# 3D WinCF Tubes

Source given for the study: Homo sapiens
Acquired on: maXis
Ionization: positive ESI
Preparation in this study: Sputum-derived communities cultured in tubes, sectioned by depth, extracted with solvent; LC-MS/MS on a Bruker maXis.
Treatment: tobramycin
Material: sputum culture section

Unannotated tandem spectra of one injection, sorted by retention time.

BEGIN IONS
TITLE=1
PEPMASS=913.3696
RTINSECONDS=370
119.085 8
146.978 9
184.077 8
286.235 11
336.130 9
368.024 11
384.129 9
437.192 100
438.198 68
455.195 10
471.163 9
489.177 12
495.152 30
497.144 15
497.451 10
499.165 75
499.221 10
500.165 29
501.179 12
501.259 10
501.312 10
503.156 8
END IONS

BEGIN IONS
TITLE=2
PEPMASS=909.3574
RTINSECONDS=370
78.090 6
203.021 8
415.217 6
425.693 7
437.193 100
438.200 37
453.168 8
472.203 6
490.140 9
491.132 11
491.283 8
492.136 7
493.132 12
493.342 11
493.429 6
494.333 7
495.152 28
496.159 9
497.238 6
499.164 25
629.568 8
863.150 6
END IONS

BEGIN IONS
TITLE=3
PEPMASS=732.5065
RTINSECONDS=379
97.098 11
117.091 24
119.031 13
175.139 13
176.064 11
177.041 12
184.074 55
201.057 12
282.280 10
302.291 11
318.239 11
318.299 100
319.226 12
319.304 17
320.296 10
357.202 12
359.230 11
405.925 11
413.121 11
437.190 23
448.099 11
494.184 13
END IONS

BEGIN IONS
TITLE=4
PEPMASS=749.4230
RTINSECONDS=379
149.129 9
184.074 14
185.074 8
313.273 9
327.181 8
331.177 9
333.207 14
333.258 8
334.212 9
335.220 60
336.230 12
338.342 10
373.198 10
436.955 9
437.194 100
438.201 33
439.200 17
492.921 8
570.904 8
576.060 11
620.389 9
711.090 9
END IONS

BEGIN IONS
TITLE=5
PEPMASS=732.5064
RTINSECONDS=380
96.922 10
160.117 11
184.073 41
192.185 11
195.187 14
256.136 13
300.291 24
301.294 11
318.298 100
319.243 10
319.297 20
369.218 11
376.272 14
388.195 12
415.204 11
437.194 32
438.207 11
510.297 11
580.160 11
627.230 12
654.031 12
674.426 10
END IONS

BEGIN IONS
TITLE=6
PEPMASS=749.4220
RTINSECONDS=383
109.097 11
120.085 10
159.095 11
184.072 23
187.036 10
238.970 10
286.201 10
303.114 11
335.219 43
336.217 32
337.105 23
348.861 11
393.777 11
437.141 10
437.194 100
438.199 31
451.211 10
499.221 11
573.357 10
604.530 15
605.537 15
709.161 12
END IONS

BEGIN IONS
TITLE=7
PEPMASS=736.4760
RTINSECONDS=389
86.094 4
98.092 3
124.078 4
184.072 13
202.166 3
215.048 3
279.315 3
303.129 3
320.235 4
322.275 7
337.267 3
413.283 3
437.194 100
437.249 6
438.199 30
439.206 5
441.328 3
451.208 7
496.148 4
609.195 3
618.306 3
END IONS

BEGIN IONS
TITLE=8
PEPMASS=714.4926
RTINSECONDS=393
86.103 13
104.108 16
119.087 13
202.118 12
228.985 13
252.267 13
282.277 100
283.281 35
286.063 13
300.289 16
322.266 22
341.986 16
371.164 24
387.311 13
393.296 17
401.180 13
417.078 18
483.251 15
575.505 24
576.496 15
577.512 22
654.122 15
END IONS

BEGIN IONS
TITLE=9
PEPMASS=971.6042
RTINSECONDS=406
104.104 34
156.886 8
184.072 22
223.056 7
230.078 12
459.248 10
460.290 7
475.486 7
479.386 7
496.337 100
497.347 16
511.101 8
518.322 89
518.403 9
519.323 35
520.338 12
522.524 8
534.294 7
562.292 8
799.275 8
863.563 8
883.740 7
END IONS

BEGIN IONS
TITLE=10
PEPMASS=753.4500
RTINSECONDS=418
133.087 10
179.105 9
184.073 100
185.078 10
186.075 12
227.103 10
241.157 11
263.919 8
309.072 13
319.215 8
321.154 9
340.323 9
349.237 10
426.985 8
460.274 9
520.261 9
666.436 8
675.468 22
676.483 10
709.442 20
751.446 9
753.446 11
END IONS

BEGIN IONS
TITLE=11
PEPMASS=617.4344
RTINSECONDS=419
115.078 11
124.074 14
133.085 18
147.101 11
162.050 11
164.930 14
184.083 14
221.145 16
263.141 11
283.170 13
303.356 11
307.679 11
319.226 10
327.202 13
339.271 13
341.307 100
342.313 39
371.168 12
379.228 13
397.244 12
459.234 12
507.280 12
END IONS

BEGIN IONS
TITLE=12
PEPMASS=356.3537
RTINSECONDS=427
82.066 8
86.107 8
88.071 9
91.858 9
102.090 10
106.082 9
107.057 8
111.055 9
118.085 8
139.116 9
145.047 9
184.073 16
212.992 9
230.106 10
291.132 8
306.164 11
312.329 14
323.667 10
333.181 8
338.343 15
339.349 8
356.353 100
END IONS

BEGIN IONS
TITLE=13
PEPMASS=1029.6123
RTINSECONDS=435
184.074 32
207.996 12
341.298 16
341.373 13
405.072 10
461.268 12
466.247 11
504.304 47
504.409 11
505.309 15
506.301 12
506.434 11
546.341 11
548.296 100
549.305 32
549.432 12
570.387 13
577.253 10
642.522 11
643.480 12
726.559 15
831.103 12
END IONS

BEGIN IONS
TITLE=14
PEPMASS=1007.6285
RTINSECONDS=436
184.073 20
282.063 7
317.211 11
341.304 100
342.306 26
343.308 21
482.326 62
483.333 18
509.247 7
524.372 30
525.383 9
526.289 13
527.335 7
572.354 7
604.372 7
624.515 9
631.500 7
650.417 8
668.395 9
719.543 7
762.647 7
1007.622 7
END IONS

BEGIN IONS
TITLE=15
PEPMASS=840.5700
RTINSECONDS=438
95.081 16
104.105 17
134.997 14
146.980 15
184.072 100
186.087 14
229.120 13
326.020 13
350.262 15
399.188 14
400.010 14
487.283 46
488.274 25
546.352 90
547.354 57
548.349 14
577.527 28
604.327 15
605.540 14
641.171 14
657.568 17
667.631 19
END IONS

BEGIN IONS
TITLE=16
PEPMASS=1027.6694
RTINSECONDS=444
104.105 14
135.103 4
365.230 4
482.329 4
487.288 6
487.326 6
488.278 3
491.681 3
524.374 20
524.444 3
525.379 7
526.367 3
543.331 4
546.021 3
546.354 100
547.358 39
548.360 5
551.460 3
683.516 3
688.402 3
900.286 3
END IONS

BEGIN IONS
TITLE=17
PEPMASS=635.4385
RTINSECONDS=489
118.048 9
144.005 7
169.979 6
184.073 100
184.112 8
185.070 7
200.103 8
236.980 6
255.024 6
264.109 6
269.157 6
282.290 6
292.117 6
293.208 6
341.307 8
352.271 7
361.336 7
376.937 8
477.388 14
503.348 7
519.287 7
633.488 7
END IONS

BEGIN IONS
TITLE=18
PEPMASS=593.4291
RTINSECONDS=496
66.900 12
93.068 14
95.085 14
102.051 12
124.998 27
165.136 13
180.138 15
184.073 100
184.111 13
185.080 25
186.076 16
226.085 18
232.139 15
278.133 13
307.323 16
335.255 22
336.265 13
406.244 15
409.367 25
410.360 19
590.432 15
591.437 23
END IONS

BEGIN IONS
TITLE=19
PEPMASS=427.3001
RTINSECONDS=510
85.038 8
98.982 8
111.056 24
113.034 8
113.998 9
118.090 12
143.026 16
153.127 8
159.021 100
164.050 8
171.059 9
184.074 26
190.223 8
205.051 8
207.077 8
215.094 8
215.164 8
304.122 8
311.176 10
313.202 8
324.273 11
352.260 9
END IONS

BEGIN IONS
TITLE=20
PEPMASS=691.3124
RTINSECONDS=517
86.092 6
97.100 6
124.995 9
162.136 5
184.072 100
185.074 23
259.212 6
313.279 5
321.217 5
333.147 5
333.236 5
336.246 6
369.176 7
371.184 5
467.337 5
547.495 5
551.508 5
591.533 5
614.266 5
670.327 5
676.440 6
691.311 94
END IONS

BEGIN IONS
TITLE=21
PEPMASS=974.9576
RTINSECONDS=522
182.116 16
333.236 26
334.239 21
335.270 14
337.278 19
338.181 16
338.298 14
340.169 15
421.074 14
512.203 14
520.392 14
582.432 14
637.242 14
637.310 100
638.304 35
654.328 27
659.291 25
660.300 61
695.533 15
760.573 19
782.560 23
806.587 14
END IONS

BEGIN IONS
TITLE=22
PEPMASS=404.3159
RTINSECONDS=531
59.947 27
82.059 34
100.023 29
103.049 29
117.046 27
119.083 27
120.079 100
134.040 33
146.021 32
147.116 26
166.087 32
182.084 76
184.072 81
184.131 27
192.147 27
195.095 30
213.122 26
264.267 32
265.267 26
337.794 26
371.104 28
390.459 26
END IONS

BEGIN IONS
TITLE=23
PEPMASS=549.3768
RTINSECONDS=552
140.068 18
150.036 16
168.080 17
184.070 25
184.109 18
197.125 25
211.091 20
213.166 20
224.841 16
228.132 18
229.217 17
250.259 18
261.113 21
264.270 44
264.300 17
383.822 16
411.387 100
412.395 18
465.281 21
532.364 18
547.360 24
549.376 76
END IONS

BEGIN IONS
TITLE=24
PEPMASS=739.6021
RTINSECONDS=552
86.091 6
93.068 6
109.103 10
120.960 6
164.005 7
184.072 100
185.076 37
186.078 11
267.142 6
337.271 7
381.298 67
382.303 13
556.511 7
558.484 11
559.484 13
599.499 9
600.499 14
601.514 14
602.517 11
603.536 13
682.483 13
683.481 12
END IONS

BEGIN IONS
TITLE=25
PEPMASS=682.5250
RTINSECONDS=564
117.091 58
166.089 46
169.115 54
233.219 55
275.198 58
277.218 48
293.219 90
337.264 65
339.291 67
349.236 52
353.268 86
369.263 51
375.248 51
439.215 46
551.332 77
552.334 100
629.505 68
631.490 45
645.463 51
663.455 78
679.432 51
680.519 44
END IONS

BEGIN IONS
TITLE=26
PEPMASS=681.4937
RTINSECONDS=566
121.063 29
147.118 26
184.073 36
190.991 29
293.218 33
297.237 37
337.270 29
340.297 30
353.272 37
547.380 41
551.334 30
552.341 28
607.385 58
608.393 41
629.478 44
645.130 27
645.476 100
663.458 95
664.459 52
665.459 37
679.482 39
679.560 26
END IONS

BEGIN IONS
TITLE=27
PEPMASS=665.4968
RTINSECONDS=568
95.083 6
110.067 4
169.156 4
183.142 4
229.145 5
240.121 4
265.272 5
277.223 4
293.214 5
313.270 6
339.286 5
352.226 4
353.229 8
354.229 11
409.259 5
440.212 4
495.265 10
552.400 4
608.391 5
662.495 4
663.477 11
665.495 100
END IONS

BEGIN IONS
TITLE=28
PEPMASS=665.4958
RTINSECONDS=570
101.067 4
109.095 4
131.085 4
161.131 5
213.067 4
231.213 4
252.272 6
261.219 5
313.273 7
339.285 6
409.171 4
409.258 6
410.262 4
495.264 4
522.552 4
536.416 4
551.328 7
607.404 5
661.486 4
662.474 12
663.476 16
665.496 100
END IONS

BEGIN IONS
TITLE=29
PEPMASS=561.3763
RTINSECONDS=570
114.097 8
119.083 9
129.153 9
135.106 11
154.164 9
167.032 8
209.115 8
210.091 10
232.100 13
236.136 9
240.256 9
249.112 38
255.217 9
281.162 8
305.138 26
313.271 18
318.246 11
360.345 10
421.266 11
423.396 11
523.407 9
561.378 100
END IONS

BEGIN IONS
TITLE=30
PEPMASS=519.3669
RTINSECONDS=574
86.094 11
95.085 10
101.053 10
105.039 9
113.027 10
123.112 8
135.108 9
154.085 9
171.145 8
181.082 13
197.038 8
292.079 9
339.292 8
357.319 10
401.340 15
404.208 18
431.252 8
467.183 10
477.367 15
504.512 8
517.388 9
519.367 100
END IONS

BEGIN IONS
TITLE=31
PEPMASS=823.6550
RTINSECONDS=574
60.092 3
184.073 60
185.076 10
186.075 7
264.264 5
284.000 3
293.208 3
305.978 5
306.975 3
423.324 100
423.401 6
424.326 24
425.338 7
441.333 23
442.338 10
464.351 5
639.499 5
756.599 4
819.679 5
820.562 6
820.625 4
821.574 3
END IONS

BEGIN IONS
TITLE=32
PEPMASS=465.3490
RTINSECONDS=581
109.098 28
131.033 13
132.002 11
133.084 11
139.095 11
155.111 11
156.083 11
169.047 12
207.211 12
214.014 11
308.338 14
326.300 13
368.355 15
377.294 100
378.294 36
389.120 11
394.347 13
405.293 39
406.294 32
410.350 11
423.308 25
424.301 20
END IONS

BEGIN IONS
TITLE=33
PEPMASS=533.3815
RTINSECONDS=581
83.049 13
119.085 11
124.089 11
132.013 13
152.149 12
154.083 10
191.150 13
195.096 26
234.167 13
251.121 12
280.263 20
282.281 16
339.295 11
388.309 11
406.321 11
473.334 11
489.366 19
531.303 12
531.410 25
531.460 17
531.552 11
533.380 100
END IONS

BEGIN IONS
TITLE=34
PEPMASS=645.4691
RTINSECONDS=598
86.091 8
97.078 9
127.070 8
136.089 7
141.090 7
147.113 7
153.127 8
180.146 7
212.137 8
260.208 7
263.021 8
290.213 7
312.186 7
313.268 9
389.232 7
391.135 7
473.319 9
632.663 8
639.854 7
643.461 15
643.532 11
645.471 100
END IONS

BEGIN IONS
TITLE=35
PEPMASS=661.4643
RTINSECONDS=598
107.086 16
109.095 16
120.078 16
121.098 15
133.066 18
150.152 14
197.127 15
264.267 28
276.204 15
283.276 16
293.206 18
304.195 18
339.298 16
351.211 21
385.230 26
405.230 17
497.384 15
515.330 15
551.331 15
659.443 50
659.590 15
661.463 100
END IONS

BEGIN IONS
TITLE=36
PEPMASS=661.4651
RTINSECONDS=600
112.080 14
123.077 14
136.092 14
144.079 15
151.072 14
166.102 14
230.148 13
245.197 13
264.266 12
294.210 13
313.269 15
347.217 13
349.201 29
367.246 13
405.278 13
468.383 14
491.339 17
503.366 16
520.519 14
622.516 13
659.447 41
661.465 100
END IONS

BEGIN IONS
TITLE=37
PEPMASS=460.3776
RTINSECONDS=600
117.066 9
120.077 7
137.059 7
139.119 6
154.083 9
161.100 8
188.156 8
231.178 9
235.048 7
305.242 8
311.294 10
316.140 7
330.888 7
331.080 6
360.195 7
364.315 8
418.331 63
418.405 11
419.335 32
419.433 7
420.219 6
460.378 100
END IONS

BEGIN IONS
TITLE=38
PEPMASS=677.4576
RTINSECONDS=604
109.099 22
140.070 14
155.101 15
177.123 14
184.071 17
211.093 18
225.154 17
249.150 13
256.206 13
336.228 14
467.377 14
509.310 13
536.519 13
551.324 15
658.543 19
673.499 22
674.507 29
675.471 35
675.525 27
675.580 14
675.664 21
677.459 100
END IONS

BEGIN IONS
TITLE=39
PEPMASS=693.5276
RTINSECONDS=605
104.102 15
184.072 85
201.111 13
264.268 15
316.285 16
351.216 13
352.275 13
353.228 32
362.202 13
369.360 13
397.344 15
477.340 13
502.100 13
556.698 17
591.386 16
620.534 14
689.510 20
690.502 36
690.589 13
691.485 23
691.507 47
693.528 100
END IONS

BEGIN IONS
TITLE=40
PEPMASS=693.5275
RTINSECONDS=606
91.069 14
101.053 17
130.090 14
132.100 15
175.060 15
184.077 97
203.131 16
257.206 14
313.276 15
317.219 16
351.298 15
409.252 15
461.345 15
479.948 14
489.498 15
505.307 15
551.498 14
690.505 26
691.361 14
691.497 43
691.506 40
693.527 100
END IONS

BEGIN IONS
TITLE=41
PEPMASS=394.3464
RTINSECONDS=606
71.960 9
89.062 11
98.988 11
113.061 11
119.846 10
145.105 10
169.084 8
182.100 9
184.070 19
199.103 9
207.953 8
211.977 8
229.136 8
244.145 11
255.125 8
256.110 8
256.168 9
264.271 8
336.268 14
392.205 9
392.303 8
394.348 100
END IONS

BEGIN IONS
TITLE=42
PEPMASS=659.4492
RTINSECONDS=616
89.058 12
95.087 16
109.101 12
132.091 12
141.095 12
143.078 20
195.096 12
233.194 12
309.991 12
313.321 13
314.314 14
339.278 13
349.198 16
397.351 12
405.225 13
441.203 13
516.381 13
518.413 12
574.452 12
599.426 12
637.964 12
659.449 100
END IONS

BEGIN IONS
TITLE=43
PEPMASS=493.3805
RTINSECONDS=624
133.060 5
155.007 5
182.082 9
223.137 5
253.044 7
271.056 5
310.112 6
323.302 5
365.172 6
405.328 97
406.331 43
407.337 8
408.340 7
433.322 100
434.327 19
451.333 46
451.383 9
452.336 14
453.332 6
454.333 15
455.335 5
493.378 15
END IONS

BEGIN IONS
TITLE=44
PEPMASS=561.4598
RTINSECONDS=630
119.083 10
154.093 10
166.083 9
176.069 10
233.119 9
282.279 27
299.314 9
310.312 23
322.313 8
342.273 8
387.339 9
396.282 9
406.325 9
433.318 8
463.397 9
517.405 14
519.414 24
558.579 8
559.448 24
559.518 100
559.581 14
561.463 48
END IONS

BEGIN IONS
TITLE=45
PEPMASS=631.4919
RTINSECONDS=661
133.091 6
145.099 8
177.168 6
216.124 8
239.237 8
256.205 8
264.268 7
293.184 7
311.261 7
319.226 13
320.225 6
340.277 6
352.207 7
383.342 7
426.385 7
437.369 6
542.644 7
563.395 7
591.504 7
615.500 6
629.473 100
629.634 6
END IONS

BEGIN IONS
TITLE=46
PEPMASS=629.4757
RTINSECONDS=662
127.110 6
155.101 7
155.143 7
221.183 6
261.000 6
261.218 6
291.190 9
292.193 7
319.219 6
319.242 6
339.285 5
350.262 6
352.270 6
440.384 6
545.352 6
547.294 6
564.471 6
587.267 6
627.521 9
627.609 7
627.951 6
629.472 100
END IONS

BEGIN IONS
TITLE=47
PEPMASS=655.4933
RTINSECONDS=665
85.101 18
132.103 13
133.086 24
139.107 20
159.100 15
253.132 14
318.176 14
319.221 19
337.268 20
381.284 13
383.338 18
385.444 14
481.257 15
588.533 26
589.528 21
610.395 13
616.562 13
621.555 13
625.163 13
653.484 18
653.502 15
655.487 100
END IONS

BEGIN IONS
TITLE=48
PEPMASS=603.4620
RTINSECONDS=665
165.083 15
206.183 19
219.028 17
225.229 16
227.205 20
250.258 19
252.276 19
261.230 17
275.193 21
277.247 15
289.176 21
319.226 27
375.980 16
485.501 17
545.471 15
560.645 15
600.520 16
600.605 18
601.462 19
601.527 37
601.619 26
603.462 100
END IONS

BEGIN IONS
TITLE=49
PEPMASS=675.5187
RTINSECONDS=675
85.096 6
96.088 8
107.080 7
157.120 7
179.148 6
184.077 7
264.266 12
314.185 6
319.158 7
333.201 9
340.290 7
374.332 6
391.239 10
426.308 6
488.193 6
515.656 6
517.535 7
536.376 7
617.564 14
622.426 9
673.502 100
675.519 76
END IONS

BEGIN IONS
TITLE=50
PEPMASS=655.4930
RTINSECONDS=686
115.074 3
133.092 3
151.112 3
163.113 3
177.105 5
212.123 3
240.282 3
317.212 13
318.270 3
319.226 3
335.267 3
339.257 3
373.236 3
399.328 3
489.358 3
502.818 3
589.475 3
624.626 3
638.594 3
653.456 3
653.535 3
655.495 100
END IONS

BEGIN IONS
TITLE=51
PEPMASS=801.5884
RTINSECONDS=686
99.077 7
124.087 13
184.075 28
264.263 9
275.198 8
282.257 7
310.139 8
333.198 10
335.214 10
368.246 7
489.353 10
531.379 9
545.344 16
555.479 6
629.473 8
647.092 6
649.531 6
698.552 7
797.550 7
798.576 12
799.573 36
801.585 100
END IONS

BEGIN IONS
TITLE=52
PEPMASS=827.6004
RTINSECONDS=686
145.105 13
174.149 13
177.110 13
184.073 26
198.952 15
204.113 15
223.062 14
261.072 13
263.091 34
267.165 13
307.082 27
326.096 22
335.214 20
335.263 14
381.157 18
484.376 13
645.486 17
737.524 14
823.569 15
824.733 16
825.588 16
827.598 100
END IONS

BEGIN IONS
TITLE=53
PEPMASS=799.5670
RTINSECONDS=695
87.021 6
104.105 6
111.074 6
120.964 6
155.102 6
165.126 6
167.086 5
184.067 16
333.204 7
341.287 6
347.218 6
351.252 6
467.372 10
489.355 6
543.327 11
546.424 6
591.504 6
629.468 11
659.492 9
661.549 8
796.546 7
799.567 100
END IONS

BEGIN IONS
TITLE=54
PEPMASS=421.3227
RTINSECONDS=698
137.070 11
153.063 10
169.072 10
170.080 12
181.066 9
182.088 10
183.091 11
207.089 9
208.091 10
211.088 16
212.096 12
224.087 9
233.893 9
247.124 10
249.137 9
270.012 11
335.095 10
336.370 13
364.258 9
403.304 17
418.110 9
421.322 100
END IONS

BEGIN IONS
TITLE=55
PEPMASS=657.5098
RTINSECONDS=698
133.080 13
161.125 12
165.101 13
202.153 17
242.094 12
277.224 13
317.205 12
319.223 12
320.340 12
321.244 12
337.269 17
339.292 14
421.431 13
445.344 12
484.328 13
501.429 13
526.328 14
588.567 12
593.860 14
644.723 14
655.496 21
657.508 100
END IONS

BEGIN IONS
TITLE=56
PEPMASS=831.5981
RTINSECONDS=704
124.935 12
152.066 13
184.075 14
233.080 13
242.292 14
252.266 14
263.093 13
286.097 13
299.065 14
306.947 13
355.081 14
618.520 14
631.495 23
649.511 20
766.576 21
767.589 17
776.614 15
777.592 14
827.595 16
828.613 22
829.612 37
831.596 100
END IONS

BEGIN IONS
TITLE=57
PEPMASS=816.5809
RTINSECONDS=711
184.071 100
184.101 21
207.996 18
219.145 17
249.187 14
267.187 15
309.130 16
405.295 14
425.343 17
444.335 14
474.363 14
481.425 14
531.320 16
606.479 14
655.500 14
676.497 14
701.442 14
707.679 13
767.572 16
813.579 17
814.578 18
816.570 19
END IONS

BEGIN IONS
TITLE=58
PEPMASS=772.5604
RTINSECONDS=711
95.083 13
119.085 13
122.113 15
170.119 18
184.072 100
184.114 15
186.075 13
203.165 14
213.119 13
227.123 14
333.198 13
341.300 13
495.315 14
515.329 13
516.390 13
575.491 19
575.553 14
627.530 20
628.529 34
758.665 13
769.562 13
772.557 35
END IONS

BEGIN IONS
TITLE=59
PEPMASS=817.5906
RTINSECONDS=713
107.082 12
184.073 100
185.076 14
186.074 12
229.139 13
233.222 13
253.069 12
264.272 12
277.221 19
285.257 13
353.376 13
501.440 14
521.364 17
521.495 15
533.387 12
539.395 13
605.624 13
634.618 13
638.452 14
640.513 12
814.582 20
815.599 28
END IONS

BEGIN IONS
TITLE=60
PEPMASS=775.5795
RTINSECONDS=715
95.084 9
98.984 11
179.140 9
184.073 100
191.101 9
235.166 9
319.228 10
323.284 9
339.287 11
399.260 10
448.356 12
458.392 9
465.359 14
468.400 10
493.363 9
520.329 10
649.450 10
757.549 9
759.624 9
772.568 12
773.583 14
775.569 20
END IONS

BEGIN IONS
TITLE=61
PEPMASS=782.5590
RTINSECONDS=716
136.120 7
146.980 29
149.097 7
169.862 8
184.072 100
227.127 15
251.212 7
277.214 10
439.380 7
481.351 9
484.372 7
509.382 11
578.514 8
597.489 11
598.498 9
599.508 12
627.439 8
642.534 8
721.476 10
722.485 7
780.548 18
782.564 17
END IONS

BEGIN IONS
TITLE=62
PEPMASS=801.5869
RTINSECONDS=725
184.071 25
233.186 15
252.269 12
282.282 14
333.199 15
337.232 17
377.238 13
409.176 13
467.366 17
507.374 13
545.338 27
602.588 28
613.481 21
620.605 25
623.374 14
713.502 17
714.509 14
783.565 20
797.596 16
798.559 25
799.573 64
801.587 100
END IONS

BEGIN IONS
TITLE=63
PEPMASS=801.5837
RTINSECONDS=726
96.086 18
184.074 25
227.128 21
261.232 15
282.276 16
339.304 16
483.383 27
519.354 16
545.367 21
590.594 18
602.593 18
603.591 20
620.594 19
621.463 15
631.499 21
655.475 15
659.599 15
701.485 15
783.594 22
798.564 20
799.573 67
801.584 100
END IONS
